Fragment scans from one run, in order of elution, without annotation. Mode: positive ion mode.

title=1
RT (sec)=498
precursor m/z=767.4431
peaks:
101.0346[1] 102.0919[6] 104.9559[1] 685.4374[100]
686.4412[46] 687.4449[12] 688.4465[2] 703.4485[1]
END

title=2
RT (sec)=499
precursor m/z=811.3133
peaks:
415.9337[5] 435.2852[5] 467.3042[5] 532.0249[4]
685.4367[7] 796.5468[9] 796.8041[14] 797.0552[11]
797.3036[7] 811.3131[100]
END

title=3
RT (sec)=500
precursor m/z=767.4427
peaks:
102.0915[7] 104.9562[1] 685.4376[100] 686.4396[55]
687.4451[12] 688.4474[2] 703.4467[2]
END

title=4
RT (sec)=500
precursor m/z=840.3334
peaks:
685.4350[18] 686.4387[87] 687.4434[48] 796.5490[12]
796.7982[17] 797.0533[16] 797.2945[11] 836.8312[13]
837.0811[12] 840.3322[100]
END

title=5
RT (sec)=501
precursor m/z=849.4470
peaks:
104.9568[2] 186.9718[3] 685.4376[100] 686.4409[46]
687.4452[10] 688.4503[2] 811.0611[3] 811.3137[3]
811.5623[3] 811.8090[2]
END

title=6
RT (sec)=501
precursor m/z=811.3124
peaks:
371.2279[5] 467.3039[6] 512.6758[6] 583.3889[5]
685.4333[9] 796.5468[14] 796.8000[12] 797.0567[12]
797.3042[9] 811.3116[100]
END

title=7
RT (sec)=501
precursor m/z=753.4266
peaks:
88.0723[5] 685.4370[100] 686.4399[47] 687.4424[11]
688.4444[3] 703.4463[2]
END

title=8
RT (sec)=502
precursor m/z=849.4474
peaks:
104.9559[4] 186.9706[3] 685.4367[100] 686.4410[47]
687.4442[11] 703.4553[2] 811.3085[2] 811.5604[2]
811.8099[2] 847.8329[1]
END

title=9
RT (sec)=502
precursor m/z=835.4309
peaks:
175.0072[2] 176.9862[2] 685.4365[100] 686.4396[43]
687.4423[11] 688.4537[2] 811.3109[3] 811.5639[2]
811.8150[2] 833.5742[2]
END

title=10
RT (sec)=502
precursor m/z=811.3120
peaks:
493.3214[5] 641.4221[5] 685.4403[10] 686.4497[5]
728.9976[4] 758.0230[4] 796.7842[6] 797.0518[9]
797.3104[6] 811.3110[100]
END

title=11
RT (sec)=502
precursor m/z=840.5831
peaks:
176.0394[17] 176.9866[12] 685.4377[23] 686.4407[45]
687.4436[73] 796.8023[13] 797.0546[15] 825.8178[12]
836.8255[12] 840.5815[100]
END

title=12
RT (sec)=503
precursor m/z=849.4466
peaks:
104.9555[4] 186.9708[3] 685.4370[100] 686.4407[42]
687.4440[11] 688.4498[1] 811.0577[2] 811.3115[3]
811.5627[3] 811.8096[1]
END

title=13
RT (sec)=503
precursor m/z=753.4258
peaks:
88.0734[5] 685.4365[100] 686.4410[51] 687.4451[12]
688.4466[2] 703.4462[1]
END

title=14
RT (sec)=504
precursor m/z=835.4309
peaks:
175.0070[2] 176.0392[2] 685.4371[100] 686.4410[44]
687.4441[10] 688.4454[2] 796.8009[3] 797.0582[2]
811.3066[4] 811.5623[3]
END

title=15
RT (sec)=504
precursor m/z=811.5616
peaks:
151.0936[4] 380.2365[4] 473.9770[4] 641.4399[5]
685.4427[8] 796.5382[6] 796.8026[11] 797.0493[10]
797.3077[7] 811.5613[100]
END

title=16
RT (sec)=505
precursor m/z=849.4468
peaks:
104.9564[5] 186.9715[2] 685.4366[100] 686.4412[46]
687.4451[11] 811.0596[2] 811.3129[3] 811.5648[2]
811.8222[2] 847.8310[2]
END

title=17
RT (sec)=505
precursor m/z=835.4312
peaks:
685.4370[100] 686.4407[45] 687.4426[11] 688.4502[3]
796.8037[3] 797.0496[2] 811.3190[4] 811.5630[3]
811.8190[2] 812.0624[2]
END

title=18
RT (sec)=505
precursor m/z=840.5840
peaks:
175.0076[10] 685.4352[12] 686.4426[29] 687.4431[37]
796.5505[11] 796.7981[13] 797.0485[13] 826.0746[14]
837.3329[11] 840.5818[100]
END

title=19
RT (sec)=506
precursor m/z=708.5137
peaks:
439.1961[20] 495.2615[85] 496.2666[25] 551.3251[100]
552.3296[40] 607.3889[65] 608.3929[25] 663.4523[41]
664.4573[13] 665.4636[7]
END

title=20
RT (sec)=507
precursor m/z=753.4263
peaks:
88.0732[6] 685.4371[100] 686.4409[48] 687.4446[12]
688.4440[2] 703.4474[2]
END

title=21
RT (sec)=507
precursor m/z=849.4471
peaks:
104.9563[6] 186.9709[3] 685.4360[100] 686.4409[49]
687.4449[12] 688.4451[2] 811.0621[3] 811.3108[3]
811.5574[6] 811.8124[3]
END

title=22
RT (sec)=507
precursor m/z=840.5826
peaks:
686.4372[27] 687.4455[32] 796.5488[11] 796.8010[18]
797.0519[15] 825.8202[13] 826.0734[13] 837.0777[11]
837.3292[13] 840.5844[100]
END

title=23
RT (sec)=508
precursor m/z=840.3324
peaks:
685.4336[10] 686.4409[37] 687.4406[25] 796.8028[22]
797.0506[18] 825.8215[10] 836.8243[14] 837.0790[12]
837.3297[12] 840.3314[100]
END

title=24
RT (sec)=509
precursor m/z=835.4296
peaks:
685.4365[100] 686.4409[38] 687.4424[11] 796.8009[6]
797.0469[7] 811.0595[5] 811.3155[6] 811.5602[8]
811.8121[6] 833.5706[7]
END

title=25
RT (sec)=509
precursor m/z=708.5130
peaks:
439.1986[24] 440.1996[11] 495.2634[100] 496.2657[37]
551.3257[100] 552.3300[31] 607.3901[83] 608.3945[34]
663.4518[55] 664.4579[29]
END

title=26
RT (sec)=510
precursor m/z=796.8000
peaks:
473.9719[9] 551.3232[9] 554.3683[9] 792.9552[8]
793.1566[9] 793.3375[10] 793.5413[16] 793.7380[8]
794.1319[8] 796.8004[100]
END

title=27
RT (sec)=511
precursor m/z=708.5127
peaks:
439.1984[20] 440.2044[7] 495.2627[100] 496.2685[32]
551.3246[82] 552.3326[27] 607.3882[64] 608.3961[28]
663.4576[36] 664.4575[15]
END

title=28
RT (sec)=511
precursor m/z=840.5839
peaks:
796.5532[16] 796.7988[18] 797.0508[17] 822.5743[11]
825.5659[11] 826.0744[13] 836.8282[11] 837.0833[12]
837.3316[10] 840.5838[100]
END

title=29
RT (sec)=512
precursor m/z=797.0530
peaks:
254.9634[9] 415.9238[8] 454.9667[7] 473.9786[7]
525.3547[6] 607.3909[7] 793.5563[10] 793.7421[7]
794.1238[8] 797.0523[100]
END

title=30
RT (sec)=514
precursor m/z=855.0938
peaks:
811.0615[34] 811.3130[60] 811.5632[55] 811.8154[36]
840.3342[48] 840.5850[45] 840.8405[26] 851.5923[23]
851.8375[21] 855.0942[100]
END

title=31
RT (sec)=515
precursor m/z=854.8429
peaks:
811.0598[39] 811.3114[63] 811.5646[61] 811.8129[31]
840.3360[38] 840.5823[33] 840.8279[24] 851.3427[28]
851.8384[36] 854.8453[100]
END

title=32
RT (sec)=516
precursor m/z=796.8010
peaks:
104.9576[7] 132.9570[8] 454.9644[7] 474.3144[6]
496.3269[6] 793.9437[6] 794.1398[6] 794.3438[7]
794.5219[7] 796.8014[100]
END

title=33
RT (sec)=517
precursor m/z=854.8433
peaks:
811.0640[48] 811.3141[85] 811.5630[57] 811.8137[43]
812.0677[24] 840.3347[34] 840.5880[40] 851.3381[31]
851.5929[32] 854.8461[100]
END

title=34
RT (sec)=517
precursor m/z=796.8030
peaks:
186.9709[9] 435.2741[7] 438.2786[9] 554.8703[9]
670.4516[11] 793.1498[15] 793.3490[11] 793.5430[8]
794.1313[8] 796.7999[100]
END

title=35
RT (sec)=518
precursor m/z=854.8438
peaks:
811.0647[35] 811.3115[72] 811.5626[58] 811.8129[42]
812.0643[30] 840.5887[39] 851.3384[28] 851.5936[37]
851.8471[30] 854.8467[100]
END

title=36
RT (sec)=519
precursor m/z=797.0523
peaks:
132.1053[7] 380.2368[7] 454.9632[7] 793.3519[10]
793.5494[9] 793.9414[9] 794.1449[9] 794.3353[7]
795.5069[7] 797.0512[100]
END

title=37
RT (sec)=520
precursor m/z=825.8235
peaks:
811.0624[29] 811.3109[39] 811.5632[38] 811.8154[22]
822.0640[24] 822.3181[39] 822.5679[51] 822.8198[34]
823.0815[20] 825.8228[100]
END

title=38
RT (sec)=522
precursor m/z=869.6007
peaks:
825.5698[35] 825.8179[58] 826.0711[74] 826.3228[44]
854.8481[39] 855.0950[34] 855.3448[39] 865.8483[34]
866.1069[45] 869.6059[100]
END

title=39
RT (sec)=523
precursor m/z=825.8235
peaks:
811.0544[18] 811.3132[52] 811.5626[47] 811.8105[21]
822.0691[23] 822.3190[49] 822.5701[53] 822.8165[32]
823.0688[19] 825.8223[100]
END

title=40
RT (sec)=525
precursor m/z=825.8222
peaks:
811.0619[17] 811.3118[45] 811.5640[33] 811.8148[30]
822.0687[22] 822.3229[57] 822.5687[67] 822.8209[44]
823.0677[20] 825.8242[100]
END

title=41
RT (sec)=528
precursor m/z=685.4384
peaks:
685.4380[100]
END

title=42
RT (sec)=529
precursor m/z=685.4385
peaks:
685.4386[100]
END

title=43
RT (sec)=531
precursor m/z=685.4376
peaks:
685.4370[100]
END

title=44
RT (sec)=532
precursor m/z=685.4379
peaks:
685.4376[100]
END

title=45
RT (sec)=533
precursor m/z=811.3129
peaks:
380.2339[4] 438.2817[4] 473.9734[4] 513.0009[3]
728.4999[4] 796.5552[4] 796.8017[5] 797.0551[7]
797.3058[5] 811.3113[100]
END

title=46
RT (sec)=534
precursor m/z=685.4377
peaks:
519.2598[1] 685.4381[100]
END

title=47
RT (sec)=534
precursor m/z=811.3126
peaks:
380.2373[5] 415.9298[3] 438.2806[5] 473.9794[4]
532.0135[3] 670.4584[3] 796.5586[5] 796.8003[6]
797.0562[6] 811.3124[100]
END

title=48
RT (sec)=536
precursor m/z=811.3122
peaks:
435.2780[4] 438.2795[3] 454.9623[4] 473.9767[3]
612.9108[3] 641.4349[4] 796.5497[5] 797.0533[5]
797.2993[3] 811.3115[100]
END

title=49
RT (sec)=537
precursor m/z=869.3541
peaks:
825.5655[41] 825.8191[73] 826.0684[59] 826.3245[47]
854.8467[42] 855.0902[51] 865.8526[47] 866.1003[55]
866.3497[33] 869.3546[100]
END

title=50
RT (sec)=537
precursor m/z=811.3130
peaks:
438.2795[3] 454.9620[3] 699.4810[3] 728.4951[3]
796.5408[3] 796.8008[5] 797.0494[7] 797.3052[4]
797.5551[3] 811.3122[100]
END

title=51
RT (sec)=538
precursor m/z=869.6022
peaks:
811.8142[36] 825.5759[34] 825.8202[99] 826.0734[73]
826.3275[47] 854.8446[50] 855.0972[46] 855.3395[36]
866.1008[50] 869.6053[100]
END

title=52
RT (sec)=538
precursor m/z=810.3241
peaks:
409.2578[40] 435.2794[50] 473.9703[53] 493.3191[49]
612.4112[43] 641.4332[46] 728.4915[42] 796.5518[100]
808.5504[54] 808.7437[41]
END

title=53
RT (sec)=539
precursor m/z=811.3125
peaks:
435.2832[4] 473.9760[3] 493.6533[5] 554.3702[3]
728.9996[3] 796.5508[7] 796.7989[7] 797.0511[4]
797.3010[3] 811.3121[100]
END

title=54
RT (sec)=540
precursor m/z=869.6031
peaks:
811.3154[35] 825.8221[67] 826.0747[67] 826.3190[37]
854.8427[36] 855.0976[33] 855.3463[33] 865.8488[41]
866.0997[51] 869.6046[100]
END

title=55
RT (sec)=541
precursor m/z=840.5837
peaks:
796.7997[13] 797.0571[12] 825.5629[11] 825.8167[13]
826.0694[8] 826.3215[9] 836.8329[14] 837.0771[12]
837.3292[13] 840.5839[100]
END

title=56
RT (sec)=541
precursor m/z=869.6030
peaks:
811.5546[33] 825.5720[33] 825.8215[60] 826.0714[52]
826.3224[39] 854.8416[32] 855.0938[52] 865.8469[35]
866.1006[64] 869.6031[100]
END

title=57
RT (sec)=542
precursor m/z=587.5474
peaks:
104.9580[7] 172.9542[4] 176.0384[3] 176.9895[3]
186.9715[5] 519.2572[30] 520.2609[8] 521.2642[3]
585.5345[11] 587.5460[100]
END

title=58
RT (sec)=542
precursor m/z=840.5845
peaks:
796.8025[11] 797.0533[10] 822.3181[8] 825.5658[7]
825.8246[13] 826.0709[12] 826.3267[8] 837.0760[12]
837.3297[8] 840.5840[100]
END

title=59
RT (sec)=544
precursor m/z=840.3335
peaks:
797.0508[10] 822.3176[12] 822.5718[11] 825.8251[14]
826.0769[11] 826.3221[10] 836.8292[16] 837.0814[17]
837.3326[12] 840.3331[100]
END

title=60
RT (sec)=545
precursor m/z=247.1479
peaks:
104.9598[6] 107.0248[14] 124.0543[100] 125.0550[5]
148.0591[27] 165.0856[10] 166.9805[5]
END

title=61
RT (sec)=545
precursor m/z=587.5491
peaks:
64.9336[7] 104.9568[13] 172.9517[5] 176.0406[6]
184.8632[3] 186.9693[10] 519.2575[38] 520.2601[11]
585.5313[21] 587.5473[100]
END

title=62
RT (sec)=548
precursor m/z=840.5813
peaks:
796.8013[12] 797.0424[8] 822.8130[7] 825.5709[7]
825.8223[12] 826.0741[11] 836.8272[10] 837.0774[13]
837.3289[9] 840.5807[100]
END

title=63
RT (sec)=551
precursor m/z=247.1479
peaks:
80.9085[7] 83.0210[7] 107.0241[12] 124.0541[100]
125.0530[4] 148.0574[25] 165.0875[10] 184.8642[8]
END

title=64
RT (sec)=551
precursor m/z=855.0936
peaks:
811.0600[27] 811.3137[100] 811.5612[54] 811.8124[40]
812.0632[29] 840.3298[37] 840.5824[35] 851.5942[21]
851.8391[22] 855.0948[82]
END

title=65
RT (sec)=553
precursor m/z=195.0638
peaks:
83.0221[5] 110.0378[19] 111.0203[7] 123.0100[16]
138.0353[100] 195.0628[19]
END

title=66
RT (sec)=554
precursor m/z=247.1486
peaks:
80.9072[2] 83.0224[3] 107.0250[12] 124.0542[100]
125.0574[7] 148.0577[23] 165.0862[6] 184.8645[3]
189.0888[3]
END

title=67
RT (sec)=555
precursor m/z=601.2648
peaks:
104.9562[8] 176.0419[4] 184.8650[19] 186.9718[10]
226.8587[9] 252.8579[5] 497.2724[6] 519.2581[100]
520.2614[40] 521.2639[6]
END

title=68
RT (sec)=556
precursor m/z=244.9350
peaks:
80.9075[13] 83.0207[7] 104.9559[8] 107.0252[12]
124.0543[100] 125.0575[9] 148.0580[23] 149.0614[4]
165.0861[6] 184.8642[6]
END

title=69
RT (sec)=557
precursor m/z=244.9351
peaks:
80.9071[11] 82.9040[3] 83.0207[4] 104.9561[3]
107.0247[8] 124.0542[100] 125.0570[4] 148.0577[20]
165.0856[4] 184.8643[4]
END

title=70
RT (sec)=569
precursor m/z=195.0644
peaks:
70.9159[8] 72.8953[18] 110.0370[23] 123.0097[11]
132.9267[58] 138.0353[100] 142.9237[17] 149.9423[11]
150.9393[55] 195.0636[20]
END

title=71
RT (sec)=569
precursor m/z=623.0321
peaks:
228.9616[10] 331.9417[11] 393.9624[22] 413.9691[12]
455.9807[18] 475.9895[22] 477.9853[30] 540.0038[100]
558.0153[30] 623.0305[75]
END

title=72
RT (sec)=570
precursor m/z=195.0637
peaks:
70.9150[16] 72.8950[29] 90.9087[11] 114.9135[13]
132.9268[100] 138.0354[36] 142.9238[21] 150.9397[98]
155.9454[16] 195.0639[11]
END

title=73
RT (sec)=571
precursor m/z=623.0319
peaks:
331.9414[13] 393.9611[24] 413.9686[16] 415.9640[15]
455.9801[18] 475.9888[22] 477.9849[36] 540.0027[100]
558.0132[32] 623.0318[69]
END

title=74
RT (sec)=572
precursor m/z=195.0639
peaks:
70.9153[16] 72.8950[34] 90.9096[11] 114.9136[13]
132.9267[98] 138.0351[30] 142.9237[29] 150.9399[100]
155.9454[12] 168.9533[11]
END

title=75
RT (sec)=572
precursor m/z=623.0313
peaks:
331.9408[12] 393.9619[22] 413.9696[15] 415.9657[13]
455.9812[22] 475.9886[26] 477.9842[36] 540.0031[100]
558.0140[32] 623.0308[76]
END

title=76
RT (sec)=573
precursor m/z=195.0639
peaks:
70.9151[17] 72.8950[32] 90.9093[13] 111.9496[13]
132.9267[100] 138.0351[29] 142.9237[26] 150.9397[94]
155.9455[11] 168.9523[14]
END

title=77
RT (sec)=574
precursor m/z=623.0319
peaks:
331.9414[15] 393.9612[26] 413.9702[17] 415.9641[15]
455.9821[20] 475.9886[26] 477.9854[41] 540.0033[100]
558.0139[33] 623.0313[82]
END

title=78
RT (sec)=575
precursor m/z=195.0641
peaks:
70.9153[17] 72.8949[32] 111.9497[12] 114.9135[11]
132.9267[100] 138.0354[32] 142.9238[29] 150.9399[94]
155.9456[12] 173.9589[10]
END

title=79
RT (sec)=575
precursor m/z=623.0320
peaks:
331.9418[13] 393.9618[22] 413.9686[18] 415.9648[15]
455.9813[21] 475.9891[26] 477.9845[37] 540.0034[100]
558.0135[34] 623.0323[76]
END

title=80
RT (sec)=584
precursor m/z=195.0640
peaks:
70.9152[17] 72.8947[39] 110.0364[30] 123.0094[18]
132.9268[91] 138.0352[100] 142.9236[24] 150.9397[87]
155.9449[14] 195.0637[29]
END

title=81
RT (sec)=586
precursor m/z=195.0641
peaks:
70.9150[16] 72.8948[25] 110.0362[31] 123.0095[16]
132.9268[70] 138.0354[100] 142.9240[19] 150.9397[66]
155.9453[11] 195.0634[28]
END

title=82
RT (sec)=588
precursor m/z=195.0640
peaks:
70.9152[11] 72.8946[21] 83.0203[8] 110.0361[26]
123.0096[18] 132.9267[60] 138.0353[100] 142.9238[15]
150.9397[53] 195.0636[23]
END

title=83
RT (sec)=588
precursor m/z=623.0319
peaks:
331.9409[13] 393.9616[24] 413.9690[16] 415.9649[13]
455.9827[20] 475.9881[24] 477.9838[40] 540.0035[100]
558.0149[32] 623.0315[79]
END

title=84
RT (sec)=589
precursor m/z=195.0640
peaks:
70.9152[11] 72.8951[20] 83.0205[9] 110.0365[32]
123.0099[18] 132.9268[52] 138.0353[100] 142.9233[13]
150.9401[50] 195.0639[25]
END

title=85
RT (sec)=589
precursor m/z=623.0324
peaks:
331.9421[13] 393.9615[23] 413.9697[16] 415.9655[15]
455.9815[21] 475.9889[25] 477.9846[40] 540.0035[100]
558.0150[34] 623.0317[79]
END

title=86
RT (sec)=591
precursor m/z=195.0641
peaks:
70.9151[8] 72.8949[17] 83.0206[9] 110.0362[24]
123.0098[14] 132.9267[46] 138.0355[100] 142.9238[10]
150.9397[40] 195.0638[25]
END

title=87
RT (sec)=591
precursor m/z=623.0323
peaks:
331.9417[13] 393.9618[24] 413.9697[14] 415.9644[14]
455.9819[19] 475.9889[24] 477.9845[40] 540.0038[100]
558.0148[32] 623.0311[77]
END

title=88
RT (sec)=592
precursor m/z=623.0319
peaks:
331.9409[15] 393.9618[26] 413.9688[18] 415.9653[15]
455.9814[21] 475.9885[26] 477.9839[42] 540.0035[100]
558.0150[35] 623.0305[72]
END

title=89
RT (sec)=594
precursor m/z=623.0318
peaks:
331.9420[15] 393.9625[27] 413.9695[17] 415.9649[16]
455.9818[20] 475.9889[26] 477.9843[41] 540.0031[100]
558.0143[34] 623.0317[72]
END

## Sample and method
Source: Paenibacillus
Mass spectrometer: impact HD
Medium: Nutrient Broth
Time: 96 h
Material: bacterial culture extract
Dataset: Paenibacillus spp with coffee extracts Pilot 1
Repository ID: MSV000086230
